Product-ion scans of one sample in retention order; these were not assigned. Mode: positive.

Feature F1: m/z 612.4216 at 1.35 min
>70%:
184.0232; 198.0401
30-70%:
166.0107; 189.9974; 210.1315; 224.1486; 312.1704
10-30%:
84.9972; 100.0829; 156.1162; 157.0646; 171.9848; 185.0617; 196.1152; 199.0421; 199.0794; 313.1729; 342.1806; 467.3064
<10%:
171.0800; 230.1221; 240.1443

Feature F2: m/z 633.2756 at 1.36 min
>70%:
408.0941; 597.1093
30-70%:
113.0325; 352.1646; 393.3046; 394.2136; 505.3608; 599.1064; 633.2752
10-30%:
224.1481; 225.0581; 239.0738; 255.0708; 266.1989; 280.1392; 382.1765; 409.0974; 410.0910; 479.2696; 506.3628; 507.3006; 598.1141

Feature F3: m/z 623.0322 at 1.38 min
>70%:
540.0042; 623.0316
30-70%:
477.9856
10-30%:
239.0741; 331.9444; 366.1807; 393.9637; 413.9717; 415.9656; 455.9827; 475.9898; 558.0150; 620.3871; 621.3901
<10%:
224.1481; 269.9243; 289.9317; 291.9258; 351.9515; 457.9789; 479.2692; 541.0067

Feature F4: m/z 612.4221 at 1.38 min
>70%:
184.0233; 198.0398; 312.1697
30-70%:
100.0829; 185.0614; 210.1314; 224.1483
10-30%:
84.9971; 156.1160; 157.0631; 166.0107; 171.0815; 171.9859; 189.9977; 196.1149; 199.0785; 230.1228; 240.1441; 284.1744; 313.1737; 342.1825; 467.3073

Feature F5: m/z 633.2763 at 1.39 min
>70%:
113.0324; 352.1654; 408.0944; 505.3606; 597.1104
30-70%:
225.0576; 255.0693; 280.1405; 393.3038; 394.2138; 410.0911; 479.2696; 506.3649; 633.2764
10-30%:
210.1323; 224.1489; 239.0738; 266.1983; 382.1772; 409.0976; 507.3013; 599.1064

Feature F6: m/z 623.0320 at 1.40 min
>70%:
540.0042; 623.0316
30-70%:
477.9854
10-30%:
239.0742; 331.9437; 366.1801; 393.9639; 413.9716; 415.9662; 455.9833; 475.9901; 558.0154; 620.3881; 621.3906
<10%:
224.1482; 289.9317; 351.9522; 353.9470; 457.9778; 478.9837; 479.2691; 541.0057

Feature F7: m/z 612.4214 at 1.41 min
>70%:
312.1698
30-70%:
84.9968; 156.1157; 198.0399; 210.1325; 224.1481
10-30%:
100.0834; 157.0632; 171.0807; 184.0223; 185.0615; 189.9973; 199.0784; 284.1733; 313.1734
<10%:
86.0650; 166.0106; 196.1138; 212.0572; 230.1242; 342.1818; 467.3094

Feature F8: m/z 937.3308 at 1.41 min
>70%:
100.0829
30-70%:
937.3260
10-30%:
198.0401; 901.3524; 902.3581; 903.3488
<10%:
85.0568; 101.0859; 166.0104; 184.0222; 199.0464; 327.2192; 345.2311; 516.2338; 517.2427; 704.3019; 705.3031; 706.3038; 740.2742; 742.2703; 879.3018; 904.3575

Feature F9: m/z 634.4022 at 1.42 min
>70%:
634.4025
30-70%:
113.0324; 352.1650; 505.3608
10-30%:
210.1321; 224.1476; 225.0568; 239.0742; 255.0700; 266.1995; 382.1763; 393.3039; 394.2138; 408.0946; 479.2685; 495.2647; 506.3622; 597.1091
<10%:
232.1141; 353.1681; 588.3616; 599.1083

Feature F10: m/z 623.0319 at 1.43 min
>70%:
540.0042; 623.0319
30-70%:
477.9854
10-30%:
239.0743; 331.9444; 366.1807; 393.9641; 413.9713; 415.9659; 455.9830; 475.9901; 541.0076; 558.0153; 620.3881; 621.3918
<10%:
269.9243; 289.9309; 290.9162; 351.9522; 353.9465; 457.9788; 479.2688

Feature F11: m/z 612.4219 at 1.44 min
>70%:
312.1696
30-70%:
84.9970; 199.0785
10-30%:
100.0827; 156.1163; 157.0640; 171.0808; 185.0612; 198.0408; 210.1315; 224.1484; 284.1734; 313.1733
<10%:
86.0653; 184.0239; 189.9979; 196.1144; 212.0573; 225.1523; 326.1851; 342.1826; 388.1494

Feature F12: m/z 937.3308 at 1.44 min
>70%:
100.0832
30-70%:
937.3313
10-30%:
198.0409; 901.3527; 902.3545; 903.3538
<10%:
101.0858; 166.0104; 184.0233; 199.0439; 222.1306; 327.2166; 345.2329; 346.2313; 387.2460; 516.2358; 517.2366; 704.2992; 740.2791; 742.2686; 879.2996; 904.3575

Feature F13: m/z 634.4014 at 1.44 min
>70%:
634.4036
30-70%:
239.0746; 352.1638
10-30%:
113.0320; 210.1310; 224.1495; 225.0571; 255.0694; 353.1677; 393.3044; 408.0954; 479.2684; 505.3618; 588.3640
<10%:
232.1147; 266.1984; 355.2499; 382.1776; 495.2614; 506.3647; 593.3358; 597.1103

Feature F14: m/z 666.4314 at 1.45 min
>70%:
666.4307
30-70%:
352.1642; 479.2697
10-30%:
210.1326; 239.0741; 271.1022; 384.1917; 634.4031
<10%:
124.9950; 139.0130; 156.1158; 157.0242; 225.0575; 232.1153; 240.0791; 250.1270; 257.0843; 353.1685; 366.1779; 480.2710; 493.2808; 635.4099

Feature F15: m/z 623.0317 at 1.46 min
>70%:
540.0043; 623.0317
30-70%:
477.9861
10-30%:
239.0740; 366.1804; 393.9639; 413.9711; 415.9668; 455.9836; 475.9899; 541.0059; 558.0151; 620.3882
<10%:
224.1488; 289.9311; 290.9163; 331.9439; 351.9513; 457.9793; 478.9869; 479.2686; 621.3918

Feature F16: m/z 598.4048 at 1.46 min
>70%:
224.1483
30-70%:
326.1862
10-30%:
84.9970; 100.0832; 142.0989; 171.0806; 199.0779; 225.1513
<10%:
82.9808; 96.0146; 169.0654; 197.0632; 200.0815; 210.0949; 210.1309; 242.1233; 242.1580; 296.1747; 298.1543; 298.1902; 324.1693; 327.1898

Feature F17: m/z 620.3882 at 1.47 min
>70%:
540.0045
30-70%:
477.9850; 558.0152; 618.3728; 620.3874
10-30%:
239.0744; 366.1811; 393.9640; 413.9708; 415.9668; 455.9843; 475.9894; 541.0066
<10%:
224.1487; 289.9309; 331.9440; 333.9410; 351.9510; 353.9468; 378.1822; 457.9779; 479.2690

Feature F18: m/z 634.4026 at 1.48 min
>70%:
634.4033
30-70%:
239.0732; 352.1649
10-30%:
210.1311; 225.0570; 479.2683
<10%:
113.0322; 224.1480; 232.1159; 240.0770; 250.1269; 255.0701; 353.1689; 382.1801; 393.3036; 408.0972; 480.2729; 505.3579; 518.3579; 588.3623; 593.3390; 597.1098

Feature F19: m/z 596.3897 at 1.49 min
>70%:
224.1484
10-30%:
100.0829; 142.0990; 171.0803; 199.0780; 225.1511; 326.1854
<10%:
82.9811; 84.9968; 152.0476; 169.0641; 198.0392; 210.0938; 210.1313; 212.0582; 242.1238; 296.1758; 298.1517; 298.1892; 324.1702; 327.1886; 337.2010

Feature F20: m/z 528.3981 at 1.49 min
>70%:
200.1462; 228.1437
30-70%:
86.0654; 156.1162
10-30%:
201.1495; 229.1469
<10%:
87.0687; 100.0828; 146.0934; 157.1197; 301.2382

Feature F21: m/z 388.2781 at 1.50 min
>70%:
145.0784; 255.1968
30-70%:
93.0399; 105.0415; 117.0433; 119.0588; 131.0593; 133.0760; 143.0630; 157.0800; 159.0955; 173.1117; 187.0919; 229.1795; 269.2152
10-30%:
91.0230; 107.0569; 146.0813; 171.0972; 185.1130; 256.1991; 297.2115

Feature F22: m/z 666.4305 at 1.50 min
>70%:
666.4315
30-70%:
352.1649
10-30%:
239.0743; 384.1912; 479.2689; 634.4053
<10%:
139.0123; 156.1156; 157.0247; 210.1315; 232.1143; 240.0763; 250.1239; 253.0896; 271.1024; 353.1662; 366.1805; 385.1950; 480.2734; 511.3016; 635.4093; 664.4102

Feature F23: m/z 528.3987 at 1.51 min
>70%:
200.1463; 228.1432
30-70%:
86.0652; 156.1160
10-30%:
201.1495; 229.1469
<10%:
87.0683; 100.0830; 146.0939; 157.1195; 230.1494; 301.2371

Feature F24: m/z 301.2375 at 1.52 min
>70%:
156.1157
10-30%:
100.0823; 114.1018
<10%:
93.0404; 125.0709; 131.0608; 141.0451; 155.0623; 157.1224; 199.1311; 211.1337; 253.1857; 297.1384

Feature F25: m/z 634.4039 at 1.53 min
>70%:
634.4042
30-70%:
239.0743; 352.1643
10-30%:
210.1318; 225.0566; 479.2688
<10%:
100.0835; 113.0327; 124.9955; 156.1159; 224.1470; 226.0588; 232.1172; 240.0784; 255.0686; 353.1674; 355.2474; 382.1742; 480.2731; 505.3639; 588.3619; 632.3862

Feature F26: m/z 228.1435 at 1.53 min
>70%:
86.0646
10-30%:
87.0686; 100.0847
<10%:
71.0380; 226.1606

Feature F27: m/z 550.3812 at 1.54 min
>70%:
550.3809
30-70%:
155.0455; 250.1273; 268.1387
10-30%:
168.0784; 395.2451
<10%:
141.0283; 156.0490; 156.1159; 164.0468; 169.0817; 178.1005; 182.0589; 196.0763; 200.1462; 228.1432; 251.1306; 269.1421; 281.1716; 396.2484; 436.3098; 437.3145

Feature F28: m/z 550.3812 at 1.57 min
>70%:
550.3808
30-70%:
155.0455; 168.0784; 250.1269; 268.1389
10-30%:
395.2446
<10%:
141.0285; 154.0616; 156.0483; 156.1158; 164.0465; 169.0818; 178.1003; 182.0587; 196.0757; 200.1465; 228.1436; 251.1304; 269.1424; 281.1706; 396.2480; 436.3099

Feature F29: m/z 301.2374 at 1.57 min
>70%:
156.1159
10-30%:
100.0823; 157.1195
<10%:
83.0537; 86.0652; 107.0578; 114.0639; 114.1001; 125.0715; 138.1043; 146.0940; 154.0288; 158.1217; 168.0470; 172.0428; 186.0625; 190.0574; 204.0728; 212.0770; 222.0873; 230.0909; 297.1343

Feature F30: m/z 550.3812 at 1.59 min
>70%:
550.3810
30-70%:
155.0455; 250.1272; 268.1388
10-30%:
168.0785; 395.2451
<10%:
141.0283; 156.1160; 164.0467; 169.0818; 178.0638; 178.1002; 182.0591; 196.0757; 200.1463; 228.1435; 251.1302; 269.1423; 281.1714; 396.2477; 436.3094; 450.3256

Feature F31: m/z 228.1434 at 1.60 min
>70%:
86.0654
30-70%:
100.0834
10-30%:
87.0692
<10%:
69.0359; 71.0399; 73.0303; 101.0860; 200.1484

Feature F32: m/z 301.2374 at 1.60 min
>70%:
156.1158
10-30%:
100.0831; 157.1194
<10%:
83.0533; 86.0664; 93.0391; 97.0713; 114.0996; 121.0757; 125.0690; 146.0932; 147.0947; 154.0306; 168.0453; 172.0446; 186.0616; 190.0547; 204.0744; 212.0769; 230.0893; 253.1804; 289.1722

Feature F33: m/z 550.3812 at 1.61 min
>70%:
550.3810
30-70%:
155.0454; 168.0785; 250.1272; 268.1388
10-30%:
395.2450
<10%:
141.0283; 156.0491; 156.1159; 164.0471; 169.0816; 178.1002; 182.0590; 196.0759; 200.1463; 228.1433; 251.1304; 269.1421; 281.1720; 396.2489; 436.3100; 450.3260

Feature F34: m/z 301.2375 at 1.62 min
>70%:
156.1158
10-30%:
100.0825; 114.1011
<10%:
83.0554; 97.0725; 105.0410; 114.0652; 125.0699; 146.0936; 147.0965; 155.0628; 157.1194; 168.0484; 186.0244; 188.0396; 190.0221; 194.0659; 204.0356; 204.0762; 212.0781; 222.0857; 230.0905

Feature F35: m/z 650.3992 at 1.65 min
>70%:
650.3987
30-70%:
368.1607
10-30%:
210.1312; 241.0533; 255.0703; 495.2646
<10%:
140.9917; 156.1167; 211.1344; 232.1159; 242.0566; 250.1274; 256.0742; 352.1644; 355.2512; 369.1642; 370.1695; 377.2371; 382.1798; 496.2678; 606.3740; 648.3837

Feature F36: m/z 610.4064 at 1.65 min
>70%:
210.1315; 312.1698
10-30%:
84.9971; 156.1158; 171.0806; 199.0779; 211.1347; 216.0850; 284.1730
<10%:
86.0645; 100.0835; 103.0100; 155.0477; 157.0638; 185.0610; 224.1482; 228.1440; 248.1037; 282.1580; 310.1545; 313.1720; 329.1999

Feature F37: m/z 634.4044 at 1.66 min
>70%:
634.4032
30-70%:
239.0740; 352.1641
10-30%:
210.1316; 225.0568; 479.2688
<10%:
100.0826; 124.9955; 156.1152; 182.1315; 211.1355; 212.1377; 224.1470; 226.0617; 232.1146; 240.0780; 250.1273; 353.1674; 355.2510; 377.2322; 480.2715; 632.3887

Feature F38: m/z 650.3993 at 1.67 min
>70%:
650.3992
30-70%:
368.1601
10-30%:
210.1313; 241.0526; 255.0700; 495.2645
<10%:
140.9913; 156.1162; 211.1350; 232.1153; 242.0583; 256.0735; 352.1654; 355.2519; 369.1642; 370.1710; 377.2332; 382.1789; 479.2697; 496.2685; 606.3710; 648.3823

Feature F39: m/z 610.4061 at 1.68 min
>70%:
210.1315; 312.1696
10-30%:
84.9969; 100.0830; 156.1160; 171.0807; 199.0777; 211.1353
<10%:
86.0649; 103.0099; 155.0469; 157.0639; 169.0642; 185.0611; 197.0620; 216.0853; 224.1490; 282.1582; 284.1733; 310.1549; 311.1582; 313.1737

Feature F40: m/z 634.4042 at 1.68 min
>70%:
634.4040
30-70%:
239.0748; 352.1646
10-30%:
210.1317; 225.0579; 479.2698
<10%:
100.0824; 124.9950; 156.1161; 211.1344; 224.1490; 232.1152; 233.1193; 240.0773; 250.1279; 338.1451; 350.1502; 353.1667; 355.2506; 365.1949; 480.2720; 632.3864

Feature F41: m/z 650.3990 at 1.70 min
>70%:
650.3988
30-70%:
368.1604
10-30%:
210.1317; 241.0535; 255.0706; 495.2645
<10%:
140.9915; 156.1171; 211.1341; 232.1152; 250.1267; 256.0738; 352.1646; 355.2508; 369.1631; 370.1713; 377.2322; 479.2695; 496.2687; 604.3564; 606.3704; 648.3864

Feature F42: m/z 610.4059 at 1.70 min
>70%:
210.1317; 312.1699
30-70%:
199.0781
10-30%:
84.9970; 86.0655; 100.0828; 156.1158; 171.0808; 185.0614; 211.1352; 224.1483; 284.1735; 310.1537; 313.1727
<10%:
82.9816; 103.0100; 157.0631; 169.0636; 197.0630; 200.0826; 216.0847; 282.1566

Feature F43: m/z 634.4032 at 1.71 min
>70%:
634.4034
30-70%:
239.0745; 352.1647
10-30%:
210.1314; 225.0572; 479.2690
<10%:
100.0827; 124.9951; 156.1146; 211.1357; 224.1479; 232.1162; 237.0576; 240.0776; 250.1273; 350.1509; 353.1674; 354.1700; 355.2494; 477.2527; 480.2729; 632.3898

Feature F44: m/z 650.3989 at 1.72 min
>70%:
650.3984
30-70%:
368.1605
10-30%:
210.1315; 241.0536; 255.0699; 495.2658
<10%:
140.9925; 156.1164; 211.1347; 224.1485; 232.1153; 256.0731; 352.1637; 355.2509; 369.1632; 370.1709; 479.2671; 496.2675; 564.3581; 604.3563; 606.3738; 648.3835

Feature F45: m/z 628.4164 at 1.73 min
>70%:
210.1314
10-30%:
211.1349; 328.1658
<10%:
86.0653; 98.9781; 100.0830; 100.9941; 152.0482; 156.1156; 173.0599; 185.0608; 187.0778; 212.1424; 213.0581; 224.1475; 256.1404; 298.1529; 300.1695; 301.2364; 312.1687; 326.1490; 329.1682

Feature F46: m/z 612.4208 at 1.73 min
>70%:
210.1316; 312.1700
30-70%:
84.9972; 171.0807; 199.0779
10-30%:
86.0654; 100.0826; 156.1157; 185.0613; 211.1356; 224.1476; 284.1728; 310.1543; 313.1733
<10%:
82.9806; 157.0635; 169.0651; 197.0627; 200.0808; 200.1463; 282.1580; 314.1768

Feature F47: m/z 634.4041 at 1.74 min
>70%:
634.4041
30-70%:
239.0738; 352.1644
10-30%:
210.1315; 225.0570; 353.1677; 479.2691
<10%:
100.0823; 124.9952; 156.1159; 211.1352; 224.1484; 232.1154; 237.0579; 240.0765; 250.1286; 350.1482; 355.2518; 377.2321; 477.2550; 480.2723; 632.3881

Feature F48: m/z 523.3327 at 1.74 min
>70%:
523.3323
30-70%:
155.0454
10-30%:
86.0651; 100.0829; 154.0615; 200.1465; 214.1631; 228.1443; 242.1604; 264.1448; 282.1558; 395.2455; 409.2609
<10%:
156.0488; 156.1161; 168.0788; 178.0640; 196.0755; 265.1483; 281.1698; 283.1573; 410.2657

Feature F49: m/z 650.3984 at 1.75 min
>70%:
650.3994
30-70%:
368.1606
10-30%:
210.1315; 241.0528; 255.0698; 495.2660
<10%:
140.9915; 156.1163; 224.1479; 232.1150; 242.0575; 250.1286; 257.0859; 352.1642; 355.2498; 369.1640; 370.1732; 422.1108; 496.2694; 564.3587; 604.3561; 606.3715

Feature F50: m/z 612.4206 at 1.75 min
>70%:
210.1315; 312.1700
30-70%:
156.1158; 199.0781
10-30%:
84.9970; 86.0648; 100.0829; 169.0650; 171.0807; 211.1350; 224.1485; 284.1732; 310.1550; 313.1737
<10%:
82.9806; 103.0100; 157.0631; 185.0611; 197.0632; 200.0814; 275.1043; 282.1572

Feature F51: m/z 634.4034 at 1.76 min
>70%:
634.4040
30-70%:
239.0739; 352.1646
10-30%:
210.1316; 225.0565; 479.2693
<10%:
124.9961; 156.1165; 211.1345; 224.1483; 232.1157; 237.0584; 240.0795; 250.1279; 350.1503; 353.1681; 355.2516; 377.2348; 480.2734; 536.3657; 588.3599; 632.3885

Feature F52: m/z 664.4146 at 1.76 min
>70%:
664.4152
10-30%:
362.1870
<10%:
210.1319; 224.1493; 237.0582; 248.1112; 269.0865; 283.1037; 310.1511; 350.1485; 355.2505; 363.1878; 382.1766; 383.1788; 410.2106; 424.2252; 477.2571; 489.2900; 551.3270; 602.3767; 603.3828; 632.3867

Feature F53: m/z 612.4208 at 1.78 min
>70%:
312.1699
30-70%:
84.9970; 199.0779; 210.1316
10-30%:
86.0655; 100.0831; 156.1159; 171.0805; 185.0608; 224.1478; 284.1736; 310.1543; 313.1740
<10%:
82.9808; 157.0640; 169.0647; 197.0626; 211.1348; 275.1054; 282.1581; 325.1587; 342.1819

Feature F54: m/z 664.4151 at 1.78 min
>70%:
664.4152
10-30%:
362.1856
<10%:
210.1318; 224.1479; 237.0574; 248.1110; 269.0878; 283.1031; 310.1523; 350.1487; 363.1918; 382.1749; 410.2078; 424.2255; 477.2561; 489.2929; 490.2956; 551.3288; 552.3332; 602.3771; 603.3755; 632.3888

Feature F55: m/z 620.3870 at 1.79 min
>70%:
540.0043
30-70%:
477.9859; 558.0158
10-30%:
239.0737; 366.1807; 393.9632; 413.9707; 415.9669; 455.9826; 475.9893; 541.0071; 620.3878
<10%:
224.1483; 237.0588; 289.9311; 331.9438; 351.9516; 395.9593; 457.9792; 479.2695; 559.0173; 618.3710

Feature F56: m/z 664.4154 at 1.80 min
>70%:
664.4143
10-30%:
248.1117; 362.1860; 602.3765
<10%:
210.1312; 224.1479; 249.1169; 269.0876; 283.1035; 310.1522; 324.1684; 350.1479; 363.1881; 382.1778; 410.2088; 424.2256; 425.2318; 477.2535; 489.2896; 490.2945; 551.3269; 603.3817

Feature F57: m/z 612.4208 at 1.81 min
>70%:
312.1698
30-70%:
84.9969; 199.0782; 210.1314
10-30%:
86.0649; 100.0834; 156.1163; 171.0806; 224.1477; 284.1741; 310.1528; 313.1712
<10%:
157.0633; 169.0651; 185.0602; 197.0628; 211.1355; 216.0846; 275.1038; 282.1577; 325.1583; 343.1703

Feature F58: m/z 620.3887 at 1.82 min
>70%:
540.0039
30-70%:
477.9856; 558.0151
10-30%:
239.0744; 331.9444; 366.1805; 393.9643; 413.9704; 415.9660; 455.9825; 475.9902; 541.0057; 620.3878
<10%:
198.0399; 212.0567; 224.1481; 289.9321; 351.9508; 353.9465; 457.9782; 479.2682; 618.3707

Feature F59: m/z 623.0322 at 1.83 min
>70%:
540.0041; 623.0320
30-70%:
198.0400; 212.0571; 477.9857
10-30%:
180.0275; 189.9976; 239.0745; 331.9436; 393.9642; 413.9710; 415.9666; 455.9831; 475.9900; 541.0068; 558.0151; 620.3876
<10%:
289.9315; 351.9518; 366.1803; 457.9791; 621.3920

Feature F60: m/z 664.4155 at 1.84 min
>70%:
664.4153
10-30%:
362.1855
<10%:
224.1490; 246.1314; 248.1116; 249.1166; 269.0892; 283.1037; 310.1544; 350.1501; 363.1893; 382.1792; 410.2099; 424.2249; 425.2267; 489.2899; 490.2939; 523.2950; 551.3289; 552.3320; 602.3771; 603.3799

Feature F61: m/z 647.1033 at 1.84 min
>70%:
422.1110; 611.1252
30-70%:
424.1088; 613.1233
10-30%:
211.9820; 368.1605; 423.1145; 551.1035; 612.1293; 647.1030
<10%:
210.1313; 224.1479; 234.0409; 241.0529; 255.0706; 363.0374; 400.0525; 425.1106; 495.2633; 552.1053; 553.1013; 614.1263

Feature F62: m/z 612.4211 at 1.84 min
>70%:
312.1696
30-70%:
84.9973; 171.0811; 199.0783; 210.1318
10-30%:
86.0657; 100.0832; 156.1161; 216.0853; 224.1482; 284.1734; 310.1534; 313.1733
<10%:
157.0648; 169.0658; 185.0613; 197.0620; 257.0927; 275.1047; 282.1572; 325.1603; 343.1707

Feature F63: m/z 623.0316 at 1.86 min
>70%:
540.0042; 623.0319
30-70%:
198.0400; 212.0567; 477.9854
10-30%:
180.0279; 189.9977; 331.9443; 393.9644; 413.9715; 415.9662; 455.9837; 475.9900; 558.0146; 620.3876
<10%:
199.0431; 239.0745; 289.9319; 351.9514; 366.1812; 541.0057; 621.3905

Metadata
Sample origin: Moorena bouillonii
Acquired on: impact HD
Shrimp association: shrimp
Extract: dichloromethane-methanol (2:1)
Latitude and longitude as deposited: 16.85 N, 112.35 E
Setting: Paracel Islands
Material: cyanobacterial biomass
Dataset: Moorena bouillonii extracts
